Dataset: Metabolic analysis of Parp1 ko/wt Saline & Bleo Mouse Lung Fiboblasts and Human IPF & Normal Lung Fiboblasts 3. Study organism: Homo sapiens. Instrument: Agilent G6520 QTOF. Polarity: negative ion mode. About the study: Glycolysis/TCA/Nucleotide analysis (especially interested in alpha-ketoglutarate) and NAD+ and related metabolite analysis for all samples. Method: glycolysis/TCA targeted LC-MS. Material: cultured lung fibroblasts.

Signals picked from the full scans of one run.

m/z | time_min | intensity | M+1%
1036.065 | 0.12 | 5.8e2 | -
780.026 | 0.19 | 8.2e2 | -
725.512 | 0.19 | 6.2e2 | -
692.966 | 0.21 | 6.2e2 | -
1010.016 | 0.21 | 5.7e2 | -
118.968 | 0.21 | 5.2e2 | -
388.818 | 0.21 | 5.0e2 | -
174.991 | 0.22 | 9.2e2 | -
1010.030 | 0.22 | 6.4e2 | -
197.804 | 0.24 | 5.3e2 | -
197.059 | 0.26 | 5.0e2 | -
135.035 | 0.29 | 5.7e2 | -
897.012 | 0.31 | 9.0e2 | -
211.064 | 0.31 | 7.9e2 | -
299.001 | 0.31 | 6.6e2 | -
113.023 | 0.31 | 5.0e2 | -
293.177 | 0.34 | 5.2e2 | -
265.147 | 0.36 | 5.8e2 | -
286.103 | 0.36 | 5.7e2 | -
115.038 | 0.39 | 5.3e2 | -
276.051 | 0.39 | 5.1e2 | -
192.956 | 0.41 | 6.1e2 | -
325.010 | 0.41 | 5.7e2 | -
711.479 | 0.41 | 5.1e2 | -
151.050 | 0.42 | 8.0e2 | -
209.072 | 0.42 | 6.8e2 | -
173.954 | 0.42 | 5.3e2 | -
135.031 | 0.42 | 5.2e2 | -
276.045 | 0.42 | 5.0e2 | -
725.502 | 0.44 | 7.2e2 | -
258.915 | 0.46 | 5.2e2 | -
232.923 | 0.47 | 5.8e2 | -
211.061 | 0.49 | 6.2e2 | -
158.124 | 0.49 | 5.2e2 | -
262.060 | 0.51 | 5.6e2 | -
960.980 | 0.51 | 5.0e2 | -
152.931 | 0.52 | 7.4e2 | -
481.957 | 0.52 | 6.4e2 | -
112.985 | 0.52 | 5.7e2 | -
210.930 | 0.54 | 7.6e2 | -
469.948 | 0.54 | 5.1e2 | -
724.494 | 0.56 | 5.2e2 | -
305.016 | 0.59 | 7.4e2 | -
299.003 | 0.59 | 7.0e2 | -
209.066 | 0.59 | 5.0e2 | -
242.215 | 0.59 | 4.9e2 | -
113.022 | 0.61 | 8.9e2 | -
150.932 | 0.61 | 8.2e2 | -
116.073 | 0.61 | 6.0e2 | -
195.904 | 0.61 | 5.4e2 | -
263.054 | 0.62 | 1.1e3 | -
345.085 | 0.62 | 9.2e2 | -
357.929 | 0.62 | 8.5e2 | -
265.012 | 0.62 | 6.5e2 | -
177.036 | 0.62 | 5.6e2 | -
223.024 | 0.62 | 5.2e2 | -
187.095 | 0.64 | 5.7e2 | -
725.992 | 0.64 | 5.5e2 | -
176.988 | 0.66 | 1.0e3 | -
481.963 | 0.66 | 5.2e2 | -
305.022 | 0.67 | 7.6e2 | -
286.103 | 0.67 | 7.5e2 | -
417.074 | 0.67 | 6.9e2 | -
994.037 | 0.67 | 6.2e2 | -
608.102 | 0.67 | 5.1e2 | -
271.086 | 0.70 | 9.1e2 | -
325.018 | 0.70 | 7.0e2 | -
209.070 | 0.70 | 6.4e2 | -
225.080 | 0.72 | 5.7e2 | -
725.511 | 0.74 | 6.8e2 | -
1006.976 | 0.74 | 5.4e2 | -
858.969 | 0.75 | 6.0e2 | -
156.992 | 0.75 | 5.9e2 | -
135.034 | 0.75 | 4.9e2 | -
469.947 | 0.77 | 6.5e2 | -
984.991 | 0.77 | 5.6e2 | -
435.087 | 0.77 | 5.1e2 | -
177.039 | 0.79 | 9.5e2 | -
1036.063 | 0.79 | 5.9e2 | -
176.896 | 0.80 | 5.5e2 | -
345.014 | 0.82 | 5.0e2 | -
262.060 | 0.85 | 6.2e2 | -
112.987 | 0.85 | 5.6e2 | -
151.051 | 0.87 | 9.5e2 | -
994.026 | 0.87 | 6.7e2 | -
858.977 | 0.87 | 6.3e2 | -
481.966 | 0.87 | 6.0e2 | -
242.219 | 0.89 | 6.6e2 | -
118.967 | 0.89 | 6.4e2 | -
135.036 | 0.90 | 7.2e2 | -
134.999 | 0.90 | 5.7e2 | -
593.976 | 0.92 | 1.1e3 | -
840.008 | 0.92 | 1.0e3 | -
828.988 | 0.92 | 9.5e2 | -
305.018 | 0.92 | 9.5e2 | -
481.960 | 0.92 | 9.4e2 | -
152.932 | 0.92 | 8.4e2 | -
968.997 | 0.92 | 8.3e2 | -
242.176 | 0.92 | 8.1e2 | -
347.012 | 0.92 | 7.3e2 | -
1005.005 | 0.92 | 7.3e2 | -
325.012 | 0.92 | 6.6e2 | -
582.960 | 0.92 | 6.1e2 | -
924.054 | 0.92 | 6.1e2 | -
983.242 | 0.92 | 5.8e2 | -
1043.041 | 0.92 | 5.7e2 | -
201.034 | 0.92 | 5.7e2 | -
311.171 | 0.92 | 5.7e2 | -
1010.029 | 0.92 | 5.4e2 | -
909.996 | 0.92 | 5.4e2 | -
942.007 | 0.92 | 5.4e2 | -
952.015 | 0.92 | 5.1e2 | -
174.992 | 0.94 | 7.2e2 | -
138.020 | 0.94 | 6.3e2 | -
279.233 | 0.94 | 6.2e2 | -
197.806 | 0.94 | 5.6e2 | -
423.090 | 0.99 | 5.5e2 | -
768.531 | 0.99 | 5.2e2 | -
142.019 | 1.00 | 5.4e2 | -
210.930 | 1.02 | 7.0e2 | -
152.935 | 1.02 | 6.6e2 | -
195.030 | 1.02 | 5.4e2 | -
269.247 | 1.04 | 9.6e2 | -
999.023 | 1.04 | 7.6e2 | -
276.051 | 1.04 | 6.3e2 | -
299.000 | 1.05 | 8.8e2 | -
262.063 | 1.05 | 6.1e2 | -
209.068 | 1.10 | 6.7e2 | -
138.019 | 1.12 | 6.0e2 | -
223.021 | 1.15 | 9.6e2 | -
345.090 | 1.15 | 8.4e2 | -
316.063 | 1.15 | 7.0e2 | -
1006.976 | 1.17 | 6.2e2 | -
192.957 | 1.17 | 6.1e2 | -
1010.021 | 1.17 | 5.7e2 | -
187.098 | 1.17 | 5.3e2 | -
174.056 | 1.19 | 5.5e2 | -
94.925 | 1.22 | 8.9e2 | -
183.004 | 1.22 | 7.6e2 | -
481.964 | 1.22 | 6.2e2 | -
723.493 | 1.24 | 6.3e2 | -
250.036 | 1.24 | 5.8e2 | -
235.178 | 1.25 | 1.0e3 | -
174.988 | 1.25 | 7.7e2 | -
176.989 | 1.29 | 1.1e3 | -
435.082 | 1.29 | 7.9e2 | -
113.021 | 1.29 | 7.5e2 | -
1036.054 | 1.29 | 6.7e2 | -
858.985 | 1.29 | 5.2e2 | -
250.041 | 1.30 | 6.7e2 | -
417.072 | 1.32 | 8.0e2 | -
262.064 | 1.32 | 7.5e2 | -
329.088 | 1.32 | 6.6e2 | -
279.232 | 1.32 | 6.5e2 | -
262.060 | 1.33 | 6.2e2 | -
210.932 | 1.35 | 7.9e2 | -
603.959 | 1.35 | 6.8e2 | -
242.176 | 1.35 | 5.5e2 | -
756.981 | 1.35 | 4.9e2 | -
225.079 | 1.37 | 7.7e2 | -
276.051 | 1.37 | 6.4e2 | -
265.146 | 1.37 | 6.3e2 | -
192.958 | 1.37 | 6.3e2 | -
181.002 | 1.37 | 5.6e2 | -
423.089 | 1.37 | 5.3e2 | -
325.011 | 1.38 | 6.6e2 | -
469.947 | 1.38 | 6.1e2 | -
684.611 | 1.40 | 5.1e2 | -
282.250 | 1.43 | 4.9e2 | -
417.068 | 1.47 | 6.4e2 | -
603.958 | 1.48 | 6.5e2 | -
112.983 | 1.48 | 5.6e2 | -
211.060 | 1.50 | 6.6e2 | -
693.971 | 1.52 | 8.8e2 | -
884.010 | 1.52 | 7.8e2 | -
1006.972 | 1.52 | 5.8e2 | -
286.102 | 1.53 | 7.8e2 | -
603.952 | 1.53 | 6.9e2 | -
185.153 | 1.53 | 4.9e2 | -
177.041 | 1.55 | 9.1e2 | -
999.017 | 1.55 | 8.8e2 | -
150.934 | 1.55 | 8.6e2 | -
347.006 | 1.55 | 5.6e2 | -
768.528 | 1.57 | 6.5e2 | 58
91.109 | 1.58 | 7.4e2 | -
166.158 | 1.58 | 6.5e2 | -
809.170 | 1.58 | 6.1e2 | -
147.029 | 1.58 | 5.7e2 | -
318.075 | 1.58 | 5.5e2 | -
192.066 | 1.58 | 5.1e2 | -
116.073 | 1.58 | 5.0e2 | -
254.073 | 1.60 | 1.0e3 | -
800.162 | 1.60 | 7.5e2 | -
724.986 | 1.60 | 6.1e2 | 72
416.090 | 1.60 | 5.9e2 | -
257.240 | 1.60 | 5.4e2 | -
766.519 | 1.60 | 5.1e2 | -
737.140 | 1.60 | 4.9e2 | -
227.022 | 1.62 | 1.0e3 | -
311.167 | 1.62 | 9.2e2 | -
358.013 | 1.62 | 9.0e2 | -
994.032 | 1.62 | 7.7e2 | -
794.563 | 1.62 | 5.8e2 | -
581.103 | 1.62 | 5.4e2 | -
282.995 | 1.63 | 9.7e2 | -
445.083 | 1.63 | 9.3e2 | -
1034.989 | 1.63 | 9.1e2 | -
449.068 | 1.63 | 8.7e2 | -
305.249 | 1.63 | 7.4e2 | -
505.047 | 1.63 | 6.5e2 | -
495.095 | 1.63 | 6.3e2 | -
417.320 | 1.63 | 6.2e2 | -
735.144 | 1.63 | 6.0e2 | -
858.977 | 1.63 | 5.9e2 | -
242.177 | 1.63 | 5.8e2 | -
340.993 | 1.63 | 5.8e2 | -
663.123 | 1.63 | 5.4e2 | -
189.007 | 1.63 | 5.1e2 | -
415.093 | 1.65 | 1.1e3 | -
224.162 | 1.65 | 7.4e2 | -
417.082 | 1.65 | 7.3e2 | -
729.134 | 1.65 | 6.8e2 | 70
724.485 | 1.65 | 6.3e2 | -
385.100 | 1.65 | 5.8e2 | -
481.965 | 1.65 | 5.7e2 | -
593.982 | 1.65 | 5.5e2 | -
521.080 | 1.65 | 5.5e2 | -
177.044 | 1.67 | 1.1e3 | -
269.248 | 1.67 | 9.1e2 | -
152.932 | 1.67 | 8.1e2 | -
425.066 | 1.67 | 7.2e2 | -
651.118 | 1.67 | 7.0e2 | -
736.141 | 1.67 | 5.8e2 | -
199.167 | 1.67 | 5.0e2 | -
174.990 | 1.68 | 1.0e3 | -
661.128 | 1.68 | 6.1e2 | -
187.096 | 1.68 | 6.0e2 | -
154.999 | 1.68 | 5.4e2 | -
469.941 | 1.68 | 5.2e2 | -
138.017 | 1.68 | 5.0e2 | -
235.180 | 1.70 | 8.6e2 | -
303.230 | 1.70 | 6.3e2 | -
157.085 | 1.70 | 5.7e2 | -
171.101 | 1.73 | 1.1e3 | -
345.090 | 1.75 | 9.4e2 | -
274.050 | 1.77 | 1.1e3 | -
1176.236 | 1.77 | 8.1e2 | -
211.065 | 1.77 | 7.9e2 | -
1080.001 | 1.77 | 6.1e2 | -
210.928 | 1.78 | 5.3e2 | -
232.926 | 1.78 | 5.1e2 | -
271.085 | 1.80 | 8.7e2 | -
156.989 | 1.80 | 8.1e2 | -
192.959 | 1.80 | 7.3e2 | -
487.285 | 1.82 | 8.3e2 | -
174.954 | 1.82 | 7.7e2 | -
661.370 | 1.82 | 6.8e2 | -
160.840 | 1.82 | 5.2e2 | -
173.958 | 1.83 | 6.7e2 | -
726.131 | 1.83 | 5.2e2 | -
153.867 | 1.83 | 5.0e2 | -
875.176 | 1.85 | 6.6e2 | -
176.987 | 1.85 | 5.5e2 | -
661.125 | 1.87 | 7.5e2 | -
959.194 | 1.87 | 7.3e2 | -
192.068 | 1.87 | 6.7e2 | -
811.154 | 1.87 | 5.5e2 | 66
809.167 | 1.87 | 5.1e2 | -
792.580 | 1.88 | 8.9e2 | -
177.040 | 1.88 | 7.8e2 | -
342.076 | 1.88 | 6.9e2 | -
209.067 | 1.90 | 8.2e2 | -
416.092 | 1.90 | 8.1e2 | -
587.110 | 1.90 | 7.3e2 | -
1063.022 | 1.90 | 6.3e2 | -
909.051 | 1.90 | 6.2e2 | -
199.803 | 1.90 | 5.8e2 | -
657.120 | 1.90 | 5.3e2 | -
780.102 | 1.90 | 5.2e2 | -
521.088 | 1.90 | 5.2e2 | -
885.179 | 1.90 | 5.0e2 | -
305.022 | 1.91 | 1.0e3 | -
501.083 | 1.91 | 1.0e3 | -
268.056 | 1.91 | 6.8e2 | -
949.191 | 1.91 | 6.7e2 | 58
1177.236 | 1.91 | 5.4e2 | -
435.056 | 1.93 | 1.1e3 | -
311.084 | 1.93 | 7.5e2 | -
879.171 | 1.93 | 5.9e2 | -
796.555 | 1.95 | 5.9e2 | -
434.061 | 1.95 | 5.8e2 | -
779.114 | 1.95 | 5.0e2 | -
152.010 | 1.95 | 5.0e2 | -
984.002 | 1.96 | 1.1e3 | -
136.933 | 1.96 | 8.6e2 | -
135.896 | 1.96 | 7.7e2 | -
882.012 | 1.96 | 5.4e2 | -
118.966 | 1.98 | 1.0e3 | -
277.018 | 1.98 | 7.2e2 | -
951.192 | 1.98 | 6.7e2 | 70
211.061 | 1.98 | 5.3e2 | -
663.358 | 1.98 | 5.1e2 | -
446.087 | 2.00 | 8.6e2 | -
371.235 | 2.00 | 7.4e2 | -
805.158 | 2.00 | 6.0e2 | -
583.097 | 2.00 | 5.4e2 | -
450.060 | 2.00 | 5.3e2 | -
707.076 | 2.00 | 5.1e2 | -
507.056 | 2.01 | 1.0e3 | -
199.169 | 2.01 | 5.9e2 | -
312.083 | 2.01 | 5.8e2 | -
847.649 | 2.01 | 5.5e2 | -
557.056 | 2.01 | 5.2e2 | -
811.161 | 2.01 | 5.0e2 | -
416.089 | 2.03 | 1.0e3 | -
581.099 | 2.03 | 1.0e3 | -
877.173 | 2.03 | 9.6e2 | -
1080.011 | 2.03 | 6.4e2 | -
982.417 | 2.03 | 5.6e2 | -
237.079 | 2.05 | 1.1e3 | -
167.157 | 2.05 | 7.0e2 | -
729.138 | 2.06 | 1.1e3 | -
132.979 | 2.06 | 8.6e2 | -
475.058 | 2.06 | 8.2e2 | -
283.084 | 2.06 | 8.0e2 | -
129.089 | 2.06 | 6.8e2 | -
187.099 | 2.06 | 5.1e2 | -
387.061 | 2.08 | 9.6e2 | -
376.044 | 2.08 | 9.4e2 | -
205.158 | 2.08 | 9.1e2 | -
459.118 | 2.08 | 8.8e2 | -
730.139 | 2.08 | 8.3e2 | -
656.121 | 2.08 | 6.7e2 | -
187.021 | 2.08 | 6.4e2 | -
186.971 | 2.08 | 6.1e2 | -
878.179 | 2.08 | 6.0e2 | -
508.067 | 2.08 | 5.6e2 | -
219.175 | 2.08 | 5.4e2 | -
953.195 | 2.08 | 5.2e2 | -
351.045 | 2.10 | 8.9e2 | -
417.088 | 2.10 | 8.9e2 | -
804.160 | 2.10 | 7.8e2 | -
769.538 | 2.10 | 7.5e2 | -
879.179 | 2.10 | 5.6e2 | -
118.964 | 2.11 | 1.1e3 | -
446.083 | 2.11 | 1.0e3 | -
416.981 | 2.11 | 1.0e3 | 114
491.001 | 2.11 | 7.1e2 | -
389.075 | 2.11 | 6.3e2 | -
873.706 | 2.11 | 5.9e2 | -
318.074 | 2.13 | 1.0e3 | -
189.002 | 2.13 | 1.0e3 | -
152.008 | 2.13 | 9.4e2 | -
655.119 | 2.13 | 9.3e2 | -
283.996 | 2.13 | 6.9e2 | -
708.653 | 2.13 | 6.7e2 | -
402.042 | 2.13 | 5.8e2 | -
549.081 | 2.13 | 4.9e2 | -
803.157 | 2.15 | 9.3e2 | -
277.022 | 2.15 | 8.5e2 | -
335.062 | 2.15 | 8.1e2 | -
436.064 | 2.15 | 5.6e2 | -
565.015 | 2.15 | 5.1e2 | -
176.047 | 2.16 | 1.0e3 | -
521.086 | 2.16 | 8.0e2 | -
731.141 | 2.16 | 6.4e2 | -
1177.236 | 2.16 | 5.4e2 | -
849.652 | 2.16 | 5.4e2 | -
459.115 | 2.18 | 6.4e2 | -
350.056 | 2.18 | 6.2e2 | -
489.110 | 2.18 | 5.6e2 | -
345.019 | 2.18 | 5.1e2 | -
89.042 | 2.20 | 6.7e2 | -
282.018 | 2.20 | 5.2e2 | -
186.976 | 2.20 | 5.0e2 | -
569.109 | 2.20 | 5.0e2 | -
495.094 | 2.21 | 1.1e3 | -
871.687 | 2.21 | 7.9e2 | 65
279.232 | 2.21 | 6.0e2 | -
725.525 | 2.21 | 5.8e2 | -
158.081 | 2.21 | 5.3e2 | -
281.103 | 2.23 | 1.0e3 | -
167.154 | 2.23 | 9.6e2 | -
343.066 | 2.23 | 7.9e2 | -
1176.231 | 2.23 | 6.7e2 | -
113.021 | 2.23 | 6.2e2 | -
419.022 | 2.23 | 6.0e2 | -
242.171 | 2.25 | 8.6e2 | -
361.052 | 2.25 | 7.4e2 | -
244.055 | 2.25 | 5.6e2 | -
450.068 | 2.25 | 5.4e2 | -
692.974 | 2.25 | 4.9e2 | -
999.016 | 2.26 | 9.4e2 | -
416.094 | 2.26 | 7.9e2 | -
189.005 | 2.26 | 7.7e2 | -
351.052 | 2.26 | 7.0e2 | -
565.021 | 2.26 | 6.3e2 | -
265.000 | 2.26 | 6.1e2 | -
1010.013 | 2.26 | 5.1e2 | -
118.967 | 2.28 | 9.9e2 | -
